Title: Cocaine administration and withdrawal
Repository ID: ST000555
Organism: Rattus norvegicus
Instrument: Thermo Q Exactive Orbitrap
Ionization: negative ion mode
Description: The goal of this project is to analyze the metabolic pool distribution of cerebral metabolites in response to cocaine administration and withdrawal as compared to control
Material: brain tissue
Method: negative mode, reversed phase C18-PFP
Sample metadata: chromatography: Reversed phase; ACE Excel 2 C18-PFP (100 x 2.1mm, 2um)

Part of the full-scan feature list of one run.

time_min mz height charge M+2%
5.37 243.3 5.3e4 - -
5.38 303.2 2.1e7 1 3
5.38 481.3 1.0e6 1 12
5.38 558.0 4.7e5 - -
5.38 607.9 2.4e5 - -
5.38 606.2 2.3e5 - -
5.38 630.8 1.3e5 1 -
5.38 611.1 1.1e5 - -
5.38 784.7 7.4e4 - -
5.38 387.0 7.1e4 - -
5.38 609.6 6.2e4 - -
5.38 663.5 6.2e4 - -
5.38 311.2 5.0e4 - -
5.39 279.3 5.5e7 1 2
5.39 558.9 3.7e6 1 9
5.39 324.8 7.0e5 - -
5.39 339.3 4.4e5 1 5
5.39 583.9 3.6e5 - -
5.39 557.3 2.1e5 - -
5.39 348.8 1.2e5 - -
5.39 634.9 8.4e4 1 -
5.39 927.1 6.0e4 1 -
5.39 759.6 5.3e4 - -
5.39 582.6 4.8e5 - -
5.39 325.0 4.1e5 - -
5.39 638.4 1.4e5 1 -
5.39 291.3 7.8e4 1 -
5.39 547.9 7.7e4 - -
5.39 546.1 7.5e4 - -
5.39 877.4 7.3e4 - -
5.39 894.8 6.6e4 - -
5.39 847.6 4.4e4 - -
5.39 672.7 4.0e4 - -
5.40 546.9 1.3e5 - -
5.40 862.3 8.9e4 - -
5.41 267.3 4.0e6 1 3
5.41 608.8 1.2e5 - -
5.41 313.1 5.4e4 - -
5.41 916.1 3.9e4 - -
5.41 329.3 1.2e7 1 -
